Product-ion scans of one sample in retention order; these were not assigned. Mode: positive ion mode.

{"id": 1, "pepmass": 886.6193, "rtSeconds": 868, "MZ": [318.176, 323.278, 341.287, 342.286, 357.280, 358.281, 492.310, 494.329, 495.334, 496.331, 884.608, 886.622], "relInt": [3.8, 4.2, 10.5, 4.7, 14.4, 3.9, 3.7, 100.0, 28.0, 6.1, 45.0, 9.5]}

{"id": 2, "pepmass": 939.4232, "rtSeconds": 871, "MZ": [111.108, 356.194, 491.260, 493.280, 519.283, 520.296, 521.302, 573.485, 771.500, 772.501, 773.510, 774.510, 936.559], "relInt": [3.1, 3.3, 4.9, 7.5, 3.1, 3.4, 3.1, 3.1, 100.0, 50.9, 12.2, 3.9, 4.4]}

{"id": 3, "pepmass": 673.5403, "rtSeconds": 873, "MZ": [107.087, 135.116, 139.110, 145.102, 147.116, 149.132, 184.068, 201.160, 215.179, 227.139, 227.177, 241.167, 245.156, 247.170, 255.210, 261.182, 265.251, 309.256, 310.259, 319.242, 335.223, 337.256, 338.256, 355.266, 356.265, 357.285, 373.275, 671.483], "relInt": [5.6, 8.3, 6.3, 21.2, 13.8, 8.0, 9.5, 9.8, 8.5, 8.7, 6.2, 6.3, 31.2, 11.0, 9.3, 5.7, 15.1, 70.8, 19.3, 11.8, 6.0, 39.6, 11.0, 100.0, 46.1, 12.4, 6.7, 9.6]}

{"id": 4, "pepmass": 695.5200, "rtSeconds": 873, "MZ": [117.095, 131.078, 137.058, 137.128, 145.102, 189.132, 215.173, 250.257, 262.252, 275.170, 301.250, 307.222, 335.262, 337.251, 339.078, 351.143, 395.177, 395.261, 413.287, 552.539, 569.457, 571.476, 597.465, 599.492, 602.517, 693.406, 693.505, 695.522], "relInt": [4.7, 6.2, 5.2, 4.5, 5.8, 4.8, 5.8, 5.2, 7.8, 4.6, 5.5, 5.4, 6.8, 5.3, 4.9, 5.1, 5.6, 7.9, 5.6, 5.5, 5.8, 14.2, 5.1, 4.9, 4.5, 5.2, 5.1, 100.0]}

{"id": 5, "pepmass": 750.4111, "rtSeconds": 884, "MZ": [109.103, 124.098, 129.072, 149.000, 153.093, 184.068, 259.205, 263.239, 313.271, 340.237, 342.248, 376.251, 617.454, 618.450, 619.457, 623.409, 626.432, 627.468, 631.423, 636.468, 709.262, 709.383, 710.387, 711.381, 712.374, 713.381, 747.511, 748.567], "relInt": [7.6, 4.4, 3.4, 7.6, 3.8, 4.0, 3.6, 3.4, 5.2, 3.5, 4.1, 3.8, 6.6, 3.5, 3.7, 3.7, 4.3, 3.8, 3.7, 3.4, 5.2, 100.0, 64.7, 66.7, 18.8, 4.2, 3.6, 3.5]}

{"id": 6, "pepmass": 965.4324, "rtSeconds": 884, "MZ": [233.112, 237.144, 355.172, 519.290, 520.271, 520.303, 567.288, 797.399, 797.521, 798.523, 799.508], "relInt": [4.9, 4.9, 4.7, 14.9, 5.0, 9.0, 5.8, 4.8, 100.0, 31.0, 9.6]}

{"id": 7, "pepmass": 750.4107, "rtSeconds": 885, "MZ": [161.133, 184.078, 221.076, 313.272, 335.256, 342.282, 343.280, 617.455, 627.458, 693.353, 709.280, 709.378, 710.308, 710.381, 711.376, 712.382], "relInt": [3.9, 3.4, 3.7, 8.6, 8.6, 4.4, 3.0, 3.3, 3.3, 3.4, 4.3, 100.0, 4.9, 41.5, 38.9, 11.7]}

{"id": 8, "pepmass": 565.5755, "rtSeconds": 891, "MZ": [81.073, 109.104, 133.106, 163.114, 169.103, 181.101, 184.121, 263.950, 269.162, 281.293, 282.277, 283.284, 284.288, 299.310, 300.304, 309.325, 309.665, 310.231, 310.310, 311.312, 327.331, 328.340, 404.336, 439.374], "relInt": [5.2, 4.9, 6.1, 5.0, 4.9, 5.5, 5.2, 5.2, 5.4, 19.4, 100.0, 20.3, 6.9, 16.0, 5.3, 37.1, 5.9, 8.6, 90.0, 20.9, 21.7, 6.1, 5.4, 6.0]}

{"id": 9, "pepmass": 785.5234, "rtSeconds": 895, "MZ": [148.005, 177.124, 184.074, 185.079, 195.106, 219.170, 321.235, 336.268, 486.268, 488.275, 507.282, 519.283, 520.305, 783.564, 785.520], "relInt": [4.8, 3.0, 100.0, 4.3, 3.9, 3.6, 3.2, 3.2, 5.3, 5.0, 6.3, 9.7, 3.5, 5.4, 32.6]}

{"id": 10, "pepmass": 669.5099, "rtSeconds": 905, "MZ": [95.088, 109.096, 168.062, 170.159, 188.152, 197.075, 197.131, 201.157, 211.101, 239.095, 249.233, 259.167, 261.175, 266.247, 295.155, 307.223, 319.268, 327.208, 335.216, 340.186, 373.253, 383.176, 396.243, 420.995, 494.492, 495.503, 584.342, 669.504], "relInt": [5.2, 5.5, 5.6, 5.7, 5.1, 5.1, 5.1, 8.2, 5.6, 5.7, 6.4, 5.5, 5.2, 5.6, 9.5, 9.6, 5.3, 5.2, 5.2, 5.9, 6.0, 5.6, 6.9, 6.7, 6.6, 6.6, 5.6, 100.0]}

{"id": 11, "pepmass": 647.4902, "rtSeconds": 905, "MZ": [95.051, 125.095, 135.081, 135.117, 145.098, 147.116, 159.119, 163.131, 163.153, 185.011, 190.905, 227.136, 237.147, 279.158, 303.267, 313.279, 334.159, 335.220, 347.186, 348.182, 389.196, 391.217, 391.255, 441.288, 502.380, 546.472, 588.563, 645.473], "relInt": [25.3, 24.7, 24.7, 28.7, 21.8, 40.4, 32.2, 30.8, 29.3, 22.9, 21.6, 29.0, 24.7, 24.5, 42.3, 33.8, 29.8, 100.0, 44.2, 25.0, 23.4, 22.3, 39.1, 24.7, 22.3, 22.9, 22.6, 22.9]}

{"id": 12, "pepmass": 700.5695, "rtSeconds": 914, "MZ": [252.269, 253.271, 256.266, 264.268, 265.272, 282.281, 520.515, 521.517, 573.488, 574.485, 682.562], "relInt": [11.4, 3.2, 4.1, 100.0, 20.1, 11.4, 5.5, 5.2, 4.4, 3.4, 3.4]}

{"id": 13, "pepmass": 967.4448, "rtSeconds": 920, "MZ": [375.134, 519.294, 521.311, 799.531, 800.534, 801.538, 802.549], "relInt": [3.0, 8.8, 10.1, 100.0, 37.5, 13.6, 3.3]}

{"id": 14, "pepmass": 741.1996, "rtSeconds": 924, "MZ": [147.066, 149.045, 167.057, 221.085, 225.043, 226.045, 239.096, 262.253, 281.051, 285.009, 299.062, 300.063, 301.059, 304.265, 306.275, 335.260, 341.019, 344.978, 345.978, 355.071, 357.060, 359.032, 360.029, 361.024, 415.036, 416.038, 417.037, 629.477], "relInt": [7.3, 19.7, 47.0, 6.8, 25.9, 6.1, 37.2, 12.8, 21.9, 14.5, 100.0, 22.1, 11.2, 12.2, 15.2, 13.5, 15.9, 20.7, 8.8, 15.1, 5.5, 47.9, 15.0, 9.8, 16.7, 9.4, 11.2, 5.4]}

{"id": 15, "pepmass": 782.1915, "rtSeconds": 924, "MZ": [167.058, 184.071, 223.062, 224.069, 225.061, 226.038, 227.041, 240.098, 285.005, 286.008, 287.008, 299.064, 300.066, 301.064, 302.059, 355.073, 356.076, 357.067, 358.068, 359.068, 361.029, 362.026, 362.298, 372.102, 373.081, 431.079, 780.572, 782.188], "relInt": [4.9, 5.8, 5.3, 4.5, 6.6, 4.4, 4.6, 4.9, 8.1, 4.1, 8.7, 18.8, 11.0, 13.0, 4.5, 7.9, 11.0, 19.9, 7.0, 4.6, 10.0, 4.1, 4.9, 6.5, 6.3, 9.5, 3.9, 100.0]}

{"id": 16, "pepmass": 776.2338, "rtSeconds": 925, "MZ": [149.045, 167.054, 223.063, 224.066, 225.044, 266.996, 281.051, 285.010, 286.010, 297.083, 299.061, 300.061, 301.062, 341.017, 355.069, 356.070, 357.068, 359.028, 360.027, 361.022, 371.099, 372.101, 373.086, 415.033, 429.087, 430.086, 431.087, 445.122], "relInt": [5.3, 12.0, 35.0, 5.9, 13.5, 7.4, 10.6, 31.6, 7.5, 12.6, 59.7, 12.9, 7.9, 12.2, 100.0, 36.4, 17.7, 50.9, 16.2, 5.4, 29.1, 8.8, 8.0, 5.3, 19.5, 10.8, 4.5, 6.2]}

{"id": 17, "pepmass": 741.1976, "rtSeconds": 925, "MZ": [147.067, 149.044, 167.056, 168.056, 221.084, 225.043, 239.095, 240.095, 281.053, 282.050, 283.048, 285.011, 299.061, 300.064, 301.061, 306.280, 341.019, 343.006, 344.978, 345.978, 355.068, 356.070, 359.030, 360.028, 361.022, 415.037, 416.038, 429.088], "relInt": [6.1, 23.1, 38.2, 5.7, 5.5, 25.0, 33.3, 8.4, 20.1, 5.1, 5.3, 9.3, 100.0, 27.8, 10.2, 6.9, 8.5, 5.5, 15.7, 8.2, 12.1, 5.2, 51.7, 13.4, 6.9, 19.6, 10.0, 8.1]}

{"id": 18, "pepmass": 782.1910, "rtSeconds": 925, "MZ": [184.071, 223.064, 224.067, 225.059, 226.060, 268.999, 284.045, 285.011, 286.008, 287.010, 288.012, 299.069, 300.061, 301.059, 302.058, 355.070, 356.070, 357.068, 358.068, 359.032, 359.064, 360.028, 361.023, 362.026, 373.093, 430.089, 431.079, 782.189], "relInt": [7.2, 7.3, 4.6, 5.6, 3.1, 3.1, 3.4, 4.3, 5.5, 4.8, 3.1, 8.4, 10.3, 10.1, 5.8, 8.2, 11.7, 24.5, 12.1, 5.3, 6.8, 5.5, 11.5, 6.8, 5.4, 3.2, 3.4, 100.0]}

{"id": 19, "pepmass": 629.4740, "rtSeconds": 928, "MZ": [95.085, 107.084, 109.098, 135.118, 146.113, 149.131, 157.104, 159.122, 161.131, 163.146, 173.132, 175.145, 187.149, 189.166, 203.179, 215.184, 217.193, 229.196, 231.205, 241.195, 257.222, 317.216, 337.278, 349.233, 373.236, 627.490, 627.547, 629.474], "relInt": [10.7, 12.3, 18.3, 9.4, 9.7, 10.0, 11.3, 10.5, 14.7, 16.4, 12.5, 22.2, 21.2, 13.3, 16.2, 17.0, 11.2, 15.7, 10.8, 9.4, 10.8, 14.2, 9.3, 20.1, 9.8, 13.9, 13.3, 100.0]}

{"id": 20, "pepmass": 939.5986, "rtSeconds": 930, "MZ": [115.067, 117.087, 171.063, 313.277, 314.276, 338.267, 365.126, 373.117, 405.133, 576.492, 585.402, 631.466, 659.357, 660.353, 661.379, 683.366, 684.362, 777.539, 778.613, 939.599], "relInt": [1.2, 1.8, 1.4, 1.6, 2.0, 2.4, 1.3, 1.2, 1.5, 1.2, 1.2, 1.5, 8.2, 3.2, 1.8, 6.4, 1.9, 1.8, 1.2, 100.0]}

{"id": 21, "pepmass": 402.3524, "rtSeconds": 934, "MZ": [107.054, 109.066, 123.048, 136.053, 137.061, 138.067, 149.058, 149.097, 150.068, 151.073, 159.083, 162.070, 163.077, 164.081, 177.091, 178.094, 191.106, 192.112, 402.351], "relInt": [4.9, 3.5, 3.8, 30.7, 96.1, 57.6, 5.2, 6.5, 15.0, 3.6, 5.3, 3.4, 9.9, 3.6, 100.0, 16.6, 7.6, 4.2, 20.4]}

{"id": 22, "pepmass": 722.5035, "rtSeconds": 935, "MZ": [119.085, 135.119, 148.998, 439.205, 440.208, 441.218, 495.267, 496.271, 551.328, 552.333, 553.333, 595.477, 596.478, 607.393, 608.394, 609.404, 663.461, 664.457, 665.458, 685.373, 685.432], "relInt": [3.1, 4.0, 9.4, 12.0, 8.8, 4.7, 100.0, 24.2, 87.7, 36.3, 5.9, 7.1, 3.1, 54.6, 28.6, 4.9, 33.5, 16.2, 3.9, 4.4, 24.5]}

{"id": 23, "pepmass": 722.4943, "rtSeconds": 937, "MZ": [439.202, 440.205, 495.265, 496.268, 497.269, 551.328, 552.332, 553.335, 607.390, 608.394, 609.392, 663.451, 664.453, 665.457, 685.436], "relInt": [19.9, 4.9, 100.0, 29.4, 5.6, 94.6, 39.8, 7.1, 74.0, 33.8, 6.4, 42.6, 18.8, 4.3, 24.3]}

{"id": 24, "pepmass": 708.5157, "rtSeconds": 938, "MZ": [134.983, 261.222, 337.267, 383.133, 439.203, 440.204, 454.297, 495.266, 496.269, 497.278, 551.236, 551.328, 552.331, 553.342, 573.488, 594.447, 595.466, 596.462, 597.485, 598.491, 599.498, 607.390, 608.392, 609.396, 663.453, 664.396, 664.455, 665.471], "relInt": [13.6, 4.4, 4.7, 3.6, 22.4, 5.1, 3.3, 99.4, 31.5, 3.9, 3.7, 100.0, 30.8, 10.5, 7.5, 3.3, 20.8, 7.3, 8.9, 6.7, 5.3, 73.3, 35.6, 10.1, 52.4, 4.4, 30.9, 5.7]}

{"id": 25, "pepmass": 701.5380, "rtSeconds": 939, "MZ": [299.235, 323.254, 341.248, 401.209, 401.266, 402.270, 403.279, 495.282, 573.493, 574.497, 641.520, 699.545, 701.531], "relInt": [3.2, 8.0, 3.2, 3.5, 100.0, 22.7, 5.3, 3.1, 5.7, 3.1, 3.7, 4.5, 86.4]}

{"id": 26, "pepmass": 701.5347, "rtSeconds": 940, "MZ": [125.022, 323.253, 401.266, 402.272, 403.275, 573.488, 599.501, 701.530], "relInt": [4.6, 6.8, 100.0, 24.0, 4.5, 3.1, 3.6, 87.1]}

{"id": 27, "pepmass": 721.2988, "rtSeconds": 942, "MZ": [439.205, 440.206, 495.267, 496.269, 497.276, 551.329, 552.330, 553.320, 553.388, 554.391, 597.486, 607.392, 608.392, 609.395, 663.456, 664.455], "relInt": [13.3, 5.2, 100.0, 22.3, 3.1, 89.5, 27.6, 3.4, 15.9, 5.6, 3.1, 65.3, 27.1, 5.7, 28.4, 17.6]}

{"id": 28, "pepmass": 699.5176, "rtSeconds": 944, "MZ": [125.023, 321.239, 322.249, 401.266, 402.274, 597.487, 697.503, 699.519], "relInt": [4.5, 38.7, 5.4, 100.0, 22.9, 4.4, 4.5, 79.0]}

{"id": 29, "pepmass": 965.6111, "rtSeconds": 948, "MZ": [119.953, 148.016, 243.079, 258.164, 681.344, 687.398, 795.297, 873.996, 965.618], "relInt": [5.6, 7.0, 6.1, 5.6, 26.9, 6.8, 7.0, 5.6, 100.0]}

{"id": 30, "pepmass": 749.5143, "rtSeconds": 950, "MZ": [123.081, 134.986, 137.131, 215.170, 224.995, 231.173, 235.211, 277.184, 307.126, 337.277, 493.275, 494.278, 497.298, 498.310, 573.435, 589.440, 597.481, 599.505, 619.468, 620.485, 621.488, 637.477, 709.378, 710.383, 711.370, 712.369, 731.469, 749.516], "relInt": [4.5, 8.1, 6.8, 5.6, 4.6, 4.8, 5.0, 7.4, 4.1, 6.5, 32.4, 8.2, 11.7, 4.9, 4.9, 4.3, 4.4, 4.5, 11.7, 8.7, 4.8, 8.7, 15.7, 4.4, 6.5, 6.2, 11.1, 100.0]}

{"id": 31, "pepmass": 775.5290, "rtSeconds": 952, "MZ": [109.094, 163.111, 197.121, 247.229, 255.131, 277.179, 279.116, 285.015, 301.250, 311.259, 312.266, 355.073, 367.169, 389.324, 401.268, 402.266, 435.139, 445.129, 493.289, 495.298, 496.128, 496.302, 497.311, 521.302, 522.307, 773.579, 773.625, 775.533], "relInt": [3.1, 2.7, 2.5, 2.7, 3.0, 3.7, 2.9, 2.6, 3.5, 5.4, 3.5, 4.3, 3.4, 2.8, 43.9, 7.2, 2.6, 2.6, 2.8, 19.6, 2.9, 9.2, 6.0, 9.1, 4.4, 4.0, 3.0, 100.0]}

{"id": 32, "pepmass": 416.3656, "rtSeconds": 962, "MZ": [150.068, 151.076, 152.080, 164.083, 177.091, 191.107, 205.122, 416.365], "relInt": [20.5, 100.0, 10.5, 3.3, 6.2, 25.7, 3.6, 17.1]}

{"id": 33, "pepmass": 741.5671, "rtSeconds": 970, "MZ": [115.074, 121.940, 144.077, 151.114, 175.116, 243.133, 293.828, 307.290, 335.153, 337.268, 365.213, 390.218, 395.199, 420.232, 438.792, 475.259, 573.508, 574.483, 575.047, 627.450, 627.480, 639.519, 679.430, 679.487, 680.494, 739.453, 739.537, 741.560], "relInt": [6.0, 6.6, 4.9, 7.7, 5.1, 5.0, 4.8, 10.4, 7.1, 6.4, 5.2, 4.8, 6.4, 5.9, 5.1, 4.9, 10.3, 4.9, 5.2, 4.9, 6.4, 7.9, 7.8, 6.2, 5.0, 10.6, 23.7, 100.0]}

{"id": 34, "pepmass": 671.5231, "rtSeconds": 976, "MZ": [81.032, 87.044, 111.122, 113.056, 115.077, 119.090, 125.095, 159.085, 161.125, 173.127, 195.115, 197.150, 209.075, 233.149, 259.090, 277.257, 286.866, 295.260, 309.134, 309.262, 320.261, 321.244, 325.158, 335.925, 377.268, 500.295, 622.019, 671.524], "relInt": [6.3, 6.0, 6.9, 8.1, 6.0, 5.9, 6.1, 5.8, 5.7, 6.0, 6.0, 5.6, 7.7, 5.8, 7.3, 30.7, 5.6, 13.7, 10.4, 6.0, 6.1, 16.1, 6.3, 6.2, 26.0, 5.7, 5.9, 100.0]}

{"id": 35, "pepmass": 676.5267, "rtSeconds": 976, "MZ": [151.076, 169.200, 173.095, 191.133, 221.223, 259.082, 293.142, 294.235, 295.262, 314.271, 321.242, 322.242, 340.309, 377.266, 378.274, 389.163, 401.269, 402.269, 474.295, 573.435, 573.482, 576.508, 673.515, 673.569, 674.530, 676.518], "relInt": [4.8, 4.1, 4.7, 5.3, 4.6, 5.3, 4.4, 8.2, 6.3, 4.4, 34.7, 10.2, 4.0, 100.0, 19.9, 3.9, 16.9, 4.4, 4.2, 4.2, 7.2, 6.8, 5.7, 7.4, 13.6, 19.4]}

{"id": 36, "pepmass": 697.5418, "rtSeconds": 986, "MZ": [135.121, 156.085, 173.137, 175.134, 177.168, 183.042, 187.145, 193.088, 201.163, 209.113, 233.223, 249.235, 259.213, 313.270, 315.225, 335.241, 336.275, 352.167, 359.261, 363.296, 381.313, 571.422, 571.473, 572.457, 573.489, 637.559, 695.525, 697.535], "relInt": [4.9, 3.8, 7.2, 5.9, 3.5, 5.6, 3.6, 4.3, 4.4, 4.8, 7.2, 3.5, 4.0, 4.3, 4.0, 5.5, 4.4, 3.4, 4.5, 3.5, 3.8, 5.0, 6.7, 4.1, 9.4, 3.5, 6.4, 100.0]}

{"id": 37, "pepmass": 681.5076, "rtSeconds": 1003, "MZ": [401.266, 402.268, 403.279, 681.502], "relInt": [100.0, 26.8, 3.8, 77.0]}

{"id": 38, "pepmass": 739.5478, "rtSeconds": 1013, "MZ": [91.059, 109.104, 119.954, 148.997, 197.083, 212.790, 224.991, 235.119, 240.957, 306.284, 313.125, 333.151, 337.180, 361.188, 365.254, 371.051, 374.169, 377.262, 378.267, 613.477, 615.455, 627.466, 656.389, 664.538, 737.562, 739.549], "relInt": [5.9, 5.8, 5.0, 9.1, 6.6, 8.3, 4.9, 5.3, 7.8, 8.3, 4.9, 8.3, 7.5, 5.1, 5.1, 5.7, 7.1, 8.6, 7.1, 5.8, 5.3, 5.1, 5.3, 5.9, 6.0, 100.0]}

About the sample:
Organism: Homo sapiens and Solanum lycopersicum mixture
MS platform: maXis
Extract: 70/30 methanol/water, SPE Oasis HLB
Material: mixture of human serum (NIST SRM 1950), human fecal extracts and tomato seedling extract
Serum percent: 0
Dataset: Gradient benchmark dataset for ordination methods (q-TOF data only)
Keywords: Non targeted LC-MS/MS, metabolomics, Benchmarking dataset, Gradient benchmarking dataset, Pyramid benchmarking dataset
